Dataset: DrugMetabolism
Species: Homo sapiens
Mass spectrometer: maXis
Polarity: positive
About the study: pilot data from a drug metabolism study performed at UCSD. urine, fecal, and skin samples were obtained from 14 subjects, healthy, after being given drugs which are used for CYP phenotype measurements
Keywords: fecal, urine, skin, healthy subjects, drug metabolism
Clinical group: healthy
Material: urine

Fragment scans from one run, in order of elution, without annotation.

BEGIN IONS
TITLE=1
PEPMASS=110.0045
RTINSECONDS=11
81.9222 10
82.0080 83
83.0089 27
86.9878 100
87.9905 14
96.9652 18
96.9816 14
100.0216 48
101.0217 22
104.9722 16
104.9990 46
108.0343 18
110.0037 77
END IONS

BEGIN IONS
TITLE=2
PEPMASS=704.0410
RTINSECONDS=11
90.9733 4
267.0083 3
288.8934 3
334.9008 4
350.9041 3
398.8984 3
461.8748 3
582.0090 3
582.8220 4
602.0302 5
625.7962 3
644.0109 100
645.0126 14
690.0312 4
END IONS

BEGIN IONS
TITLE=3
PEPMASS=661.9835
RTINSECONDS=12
122.9240 10
214.0524 8
216.9162 7
220.9353 8
226.9488 12
255.9786 9
268.0302 7
301.0716 7
398.8896 15
408.9235 9
436.8712 7
465.9125 8
622.0468 7
659.9852 100
END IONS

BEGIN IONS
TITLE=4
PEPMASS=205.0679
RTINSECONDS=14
84.9556 4
96.0416 5
101.9785 5
138.0546 12
144.0590 5
144.9898 7
162.9947 4
168.0635 4
173.1073 3
181.0128 17
205.0688 100
END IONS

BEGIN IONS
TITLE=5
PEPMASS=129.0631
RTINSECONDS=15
83.0554 11
84.0388 4
84.0769 3
123.0106 5
129.0639 100
END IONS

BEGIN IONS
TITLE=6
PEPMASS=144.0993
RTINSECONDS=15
98.0570 4
98.0919 7
111.0225 4
123.0376 4
127.0419 4
144.0991 100
END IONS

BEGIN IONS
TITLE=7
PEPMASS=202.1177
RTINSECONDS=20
85.0243 4
88.0744 3
99.0882 4
113.0672 4
145.0451 3
152.0559 3
154.9381 5
154.9618 3
156.1126 4
158.1310 9
159.0903 5
160.9620 3
167.9715 4
202.1184 100
END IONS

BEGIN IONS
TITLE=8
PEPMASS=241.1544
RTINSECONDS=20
119.0261 3
136.9271 6
142.9456 3
152.9243 4
168.0801 3
180.0883 3
187.1442 4
189.9332 4
193.0661 4
196.0874 7
198.9690 3
226.1559 4
231.9541 3
241.1550 100
END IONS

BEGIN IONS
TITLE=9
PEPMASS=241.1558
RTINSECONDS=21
96.0409 10
127.1125 6
146.9193 6
148.0250 7
159.9758 6
168.0824 6
194.0698 10
196.0876 12
201.9238 6
207.0097 13
211.9344 8
222.0990 13
224.9860 6
241.1536 100
END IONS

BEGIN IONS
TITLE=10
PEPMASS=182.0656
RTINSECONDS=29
84.9533 3
100.9385 3
131.9684 4
132.9743 3
140.0732 4
148.0358 9
148.9786 6
158.9764 4
159.9667 26
163.9387 5
166.0513 6
167.0183 3
167.0440 16
182.0654 100
END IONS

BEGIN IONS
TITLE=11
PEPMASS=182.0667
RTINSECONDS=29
90.9407 6
125.0899 4
126.0269 5
130.9604 7
137.0957 5
141.9559 20
155.0526 9
158.9626 6
159.9668 17
160.9739 11
166.0491 7
167.0439 5
168.0710 6
182.0707 100
END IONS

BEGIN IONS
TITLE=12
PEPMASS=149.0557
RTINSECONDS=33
89.0544 7
105.0304 23
106.0314 4
106.9875 12
121.0017 5
149.0576 100
END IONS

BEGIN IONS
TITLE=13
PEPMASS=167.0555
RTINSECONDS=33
84.9558 11
123.0618 2
124.0480 4
124.0814 2
125.9823 6
131.9436 3
142.0587 3
143.9927 12
150.9306 3
167.0563 100
END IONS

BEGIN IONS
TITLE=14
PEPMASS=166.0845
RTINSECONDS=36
84.9543 6
97.9870 5
110.0315 13
120.0767 100
121.0813 6
131.0439 12
143.9903 4
149.0579 6
166.0841 59
END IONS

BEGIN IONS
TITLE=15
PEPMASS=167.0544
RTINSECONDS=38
84.9531 7
109.0644 1
110.0295 2
120.0782 15
121.0801 5
123.0433 2
131.0449 2
142.9790 1
143.9939 4
149.0590 4
167.0547 100
END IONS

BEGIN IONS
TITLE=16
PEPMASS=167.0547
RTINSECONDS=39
80.0546 2
84.9520 2
102.9670 4
103.0466 2
120.0768 32
121.0818 7
125.9843 10
131.0476 2
143.0040 4
143.9919 4
151.1140 2
156.9584 2
167.0546 100
END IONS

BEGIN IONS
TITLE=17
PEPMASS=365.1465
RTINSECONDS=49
147.0942 86
172.9511 57
198.0007 82
228.9158 75
244.9048 64
270.8815 86
283.9264 79
294.8969 64
312.8507 71
322.9412 75
323.0178 68
337.3798 75
357.2643 100
END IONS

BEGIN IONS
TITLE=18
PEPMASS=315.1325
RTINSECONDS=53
105.0268 8
136.9326 5
149.0575 100
150.0592 21
210.9531 3
214.0215 6
218.9443 4
227.0656 3
244.9550 3
256.8750 4
268.9291 3
275.0029 10
279.9174 4
292.9080 3
END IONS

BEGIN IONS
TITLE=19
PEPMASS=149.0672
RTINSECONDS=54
102.9302 73
105.0258 100
117.0067 100
END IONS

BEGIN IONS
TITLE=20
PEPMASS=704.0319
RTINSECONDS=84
411.9063 2
462.0723 3
462.7821 3
540.7511 2
578.7855 2
640.9783 2
642.9637 3
644.0149 100
644.8925 2
645.0129 16
645.2759 4
646.0123 2
674.9645 3
END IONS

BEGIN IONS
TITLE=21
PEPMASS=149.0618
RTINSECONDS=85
105.0312 15
109.9970 8
130.0043 6
132.0422 6
149.0585 100
END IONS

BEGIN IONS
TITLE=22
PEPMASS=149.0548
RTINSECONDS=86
123.0808 4
135.6984 4
149.0577 100
END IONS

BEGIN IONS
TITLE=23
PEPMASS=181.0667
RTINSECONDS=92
113.9643 76
124.0392 100
135.0539 47
135.9447 34
136.0553 27
141.9572 81
157.9677 39
163.0480 39
176.9748 41
END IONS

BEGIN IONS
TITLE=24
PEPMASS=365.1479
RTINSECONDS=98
130.0679 100
164.9185 56
265.0831 58
315.2192 38
322.0917 71
362.9828 42
END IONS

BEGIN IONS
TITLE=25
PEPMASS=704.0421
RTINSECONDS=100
290.8897 2
545.4293 2
641.0035 5
644.0099 100
645.0128 19
646.0162 2
650.3636 3
END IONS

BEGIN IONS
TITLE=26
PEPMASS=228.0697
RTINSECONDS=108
139.0196 7
150.0395 5
159.9616 5
181.9456 11
186.9541 11
192.1248 7
194.9412 8
196.0424 9
198.0791 5
206.9857 5
211.1184 6
212.1630 7
214.0502 6
228.0712 100
END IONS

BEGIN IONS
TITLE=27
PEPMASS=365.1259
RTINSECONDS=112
222.0532 94
253.0172 54
256.8398 100
306.8556 51
314.8762 80
318.8457 60
318.8939 69
330.7876 89
338.7861 49
340.8759 94
359.2560 54
END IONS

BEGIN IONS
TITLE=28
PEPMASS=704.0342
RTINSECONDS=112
80.9407 4
305.9156 5
417.9875 4
469.8177 4
480.8215 3
488.7988 3
491.0199 4
558.7838 3
582.7517 3
644.0139 100
644.0770 4
645.0157 24
645.1912 3
646.7618 4
END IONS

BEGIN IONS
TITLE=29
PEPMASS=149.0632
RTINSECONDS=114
89.9354 33
104.0083 36
105.0269 100
118.0127 54
130.0057 84
132.0010 30
END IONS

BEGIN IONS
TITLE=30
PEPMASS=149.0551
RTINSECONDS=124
105.0314 16
120.9754 8
149.0575 100
END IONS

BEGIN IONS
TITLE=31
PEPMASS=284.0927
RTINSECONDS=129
91.0493 100
123.0451 53
124.0061 23
130.0495 35
147.0744 18
166.0496 48
167.0468 20
169.0552 18
203.0324 38
225.0693 85
259.0782 85
270.0756 52
277.0822 83
284.0930 45
END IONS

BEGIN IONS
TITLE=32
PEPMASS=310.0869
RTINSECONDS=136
88.0332 4
130.0479 27
167.0394 4
181.0431 100
224.9812 7
237.0331 5
237.0605 6
248.9454 8
262.9904 6
276.0926 6
281.0047 10
299.0149 9
305.0187 6
310.0873 19
END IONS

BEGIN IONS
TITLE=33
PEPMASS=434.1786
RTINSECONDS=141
142.9996 15
199.1110 100
200.1135 16
224.1076 19
225.1175 16
258.1501 81
259.1594 24
348.9991 16
350.9676 18
355.3403 18
356.9147 15
377.3883 16
381.8303 18
419.7639 24
END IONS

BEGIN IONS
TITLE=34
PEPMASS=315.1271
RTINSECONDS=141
105.0292 8
123.0627 7
149.0562 100
150.0637 16
159.0176 8
166.0545 6
210.9643 6
224.0795 5
259.0551 7
268.9317 6
276.1282 9
292.9510 6
311.0237 8
END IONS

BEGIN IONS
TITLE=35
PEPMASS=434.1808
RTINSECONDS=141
105.0294 4
199.0819 6
199.1167 28
208.9765 5
237.0207 5
258.1494 14
258.1843 6
296.8846 5
330.9220 6
338.8804 4
354.8672 5
383.0167 4
402.4597 6
434.1837 100
END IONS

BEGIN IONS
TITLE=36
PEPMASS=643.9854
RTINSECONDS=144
160.9899 48
269.1380 39
293.1342 36
322.8455 36
327.1255 37
356.9499 37
510.8805 37
518.0021 36
589.1058 44
602.0427 94
615.9826 42
622.9583 52
623.0089 45
640.9953 100
END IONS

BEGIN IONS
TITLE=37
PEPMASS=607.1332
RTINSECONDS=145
271.0356 6
312.8974 8
327.0062 7
332.9511 6
337.1049 100
338.1072 21
339.1141 11
339.1486 6
428.9345 6
476.0030 7
521.5303 6
531.4271 6
541.8762 7
547.2444 6
END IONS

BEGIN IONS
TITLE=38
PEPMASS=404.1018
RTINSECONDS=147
142.9375 2
181.0765 3
228.0685 100
229.0727 12
230.0633 4
404.1046 11
END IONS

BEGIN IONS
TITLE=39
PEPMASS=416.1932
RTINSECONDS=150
143.0502 7
180.1357 8
222.1497 19
226.0748 7
240.1069 13
240.1605 100
241.1616 42
266.0023 8
322.9975 6
337.8949 10
356.9410 7
371.8523 9
383.8590 6
414.1990 7
END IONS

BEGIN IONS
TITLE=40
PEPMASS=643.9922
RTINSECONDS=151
132.9801 26
309.9560 21
329.9586 23
372.8210 21
376.8594 28
433.0444 19
511.5688 23
530.4224 25
561.2408 19
570.7676 22
583.7784 25
601.9841 22
602.0302 100
640.9955 37
END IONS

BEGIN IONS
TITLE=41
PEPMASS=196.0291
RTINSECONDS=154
91.0450 4
92.0515 5
133.0364 5
134.9607 7
136.9269 5
143.9702 5
148.0633 5
163.0444 13
164.0529 4
169.0309 6
177.0268 4
179.0327 9
191.9820 6
196.0305 100
END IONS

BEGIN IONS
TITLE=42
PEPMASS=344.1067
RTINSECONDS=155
163.0748 13
183.9120 3
199.0518 3
239.0789 4
268.0613 3
268.9562 4
277.0292 3
286.1303 5
296.0515 4
296.1164 3
311.0775 3
311.1305 4
327.1083 3
344.1089 100
END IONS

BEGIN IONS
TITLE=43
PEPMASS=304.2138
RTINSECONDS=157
85.0226 13
171.0763 8
179.1070 8
188.0809 7
206.9401 6
209.9587 5
227.1177 7
239.0744 6
244.9531 5
245.1174 5
261.0042 6
300.9765 6
302.0279 8
304.2143 100
END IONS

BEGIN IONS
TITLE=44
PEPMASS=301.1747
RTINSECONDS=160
192.9535 3
225.0863 5
242.9613 3
243.1265 4
254.1254 3
256.9920 4
257.1317 3
269.1548 4
271.1295 4
282.0982 3
282.1239 5
286.1483 11
299.1544 6
301.1749 100
END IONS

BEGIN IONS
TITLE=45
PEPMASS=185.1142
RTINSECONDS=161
84.9546 6
105.0279 6
114.9602 6
117.9786 6
127.0920 6
141.0317 10
147.1120 8
154.0587 7
163.0051 8
163.1161 13
172.9646 7
177.9719 9
181.1337 18
185.1129 100
END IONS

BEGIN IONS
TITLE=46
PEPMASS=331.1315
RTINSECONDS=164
149.0581 14
150.0592 3
171.0882 1
258.1310 2
272.1431 3
273.1595 3
283.1268 4
287.1612 2
298.1494 4
300.1225 1
301.0844 2
316.1039 3
329.1141 2
331.1318 100
END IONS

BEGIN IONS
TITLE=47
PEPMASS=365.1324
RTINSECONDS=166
115.0847 6
137.0948 6
151.0942 7
215.0317 7
233.8582 6
242.9377 8
248.9387 12
298.8988 8
305.2374 8
324.9759 6
334.1031 7
341.8931 5
350.0187 8
365.1372 100
END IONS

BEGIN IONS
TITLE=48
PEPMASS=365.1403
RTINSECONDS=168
142.9465 8
245.0672 4
250.0457 7
262.9135 4
264.9844 4
266.8247 5
280.9595 6
286.9360 5
290.9398 8
312.8878 6
365.1370 100
END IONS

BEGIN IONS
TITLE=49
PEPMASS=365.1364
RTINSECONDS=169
150.0926 12
151.0949 6
152.0913 11
168.0881 5
184.0904 6
191.0463 6
196.0251 4
198.0429 6
214.0515 18
237.9651 6
286.9300 5
330.0254 6
346.1160 5
365.1367 100
END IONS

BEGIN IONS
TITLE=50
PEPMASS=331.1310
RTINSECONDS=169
95.0843 2
105.0279 2
149.0584 15
150.0924 2
252.9568 2
258.1480 2
272.1089 2
283.1200 3
284.1316 2
291.0267 2
316.1118 3
329.1193 2
329.2176 3
331.1314 100
END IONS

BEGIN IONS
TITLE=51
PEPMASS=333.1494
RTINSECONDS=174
149.0574 32
150.0636 4
150.0883 8
152.0848 6
165.0178 4
182.0621 12
249.9065 4
297.1474 4
298.1400 4
300.1627 6
304.8660 5
313.1282 4
331.1305 100
333.1466 42
END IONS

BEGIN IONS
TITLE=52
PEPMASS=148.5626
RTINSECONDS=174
105.0303 80
130.0061 32
132.0027 100
147.0547 63
END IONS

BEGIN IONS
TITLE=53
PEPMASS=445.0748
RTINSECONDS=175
136.0770 7
151.0943 20
167.0503 7
182.0612 100
183.0687 23
184.0589 5
253.1822 6
285.1407 11
300.1709 19
301.1767 6
358.8936 5
365.1210 50
366.1246 12
385.0753 6
END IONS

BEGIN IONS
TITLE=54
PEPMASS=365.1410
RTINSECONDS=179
136.0680 7
150.0916 10
157.0568 4
158.0660 5
166.0896 8
189.0132 5
203.1034 6
251.1672 5
263.0013 5
275.9951 6
281.9798 5
314.8852 5
343.0498 5
365.1398 100
END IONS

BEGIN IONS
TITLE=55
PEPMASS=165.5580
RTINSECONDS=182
84.9560 100
100.0589 51
120.9760 48
124.0859 58
125.9837 82
126.0607 43
127.0516 46
131.0607 40
138.0705 46
145.0774 45
148.0725 68
151.0582 60
153.0655 52
162.0038 58
END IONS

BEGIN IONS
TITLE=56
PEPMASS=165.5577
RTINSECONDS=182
83.0861 36
125.0533 30
126.0595 39
138.0697 35
139.1206 30
143.9930 100
145.0426 48
148.0713 64
154.0364 29
155.0509 42
156.0590 26
156.9352 23
157.0415 74
END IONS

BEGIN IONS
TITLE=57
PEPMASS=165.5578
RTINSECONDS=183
81.0399 35
84.9534 100
102.9670 39
116.0464 47
127.0596 69
141.9804 31
148.0730 42
155.0584 86
END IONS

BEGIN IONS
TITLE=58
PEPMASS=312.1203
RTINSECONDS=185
85.0241 5
149.0585 20
149.0869 3
160.1062 3
169.0854 3
251.1282 9
268.9626 3
271.0348 3
277.1486 5
288.0044 4
295.1611 3
307.9207 3
310.2020 24
312.1195 100
END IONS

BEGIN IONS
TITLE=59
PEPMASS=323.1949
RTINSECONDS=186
75.0936 36
95.0343 26
152.9625 28
171.0838 23
187.8989 40
213.1296 100
218.9687 32
221.0846 24
227.1422 55
228.1464 37
228.9930 48
265.1143 35
267.1895 34
301.1800 27
END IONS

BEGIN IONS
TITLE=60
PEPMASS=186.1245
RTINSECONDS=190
107.0499 6
127.0903 22
127.1182 5
144.9860 9
145.0998 32
153.0398 7
163.0006 16
163.0792 14
163.1136 100
163.9444 9
164.1147 19
165.1243 6
181.1236 16
181.9507 9
END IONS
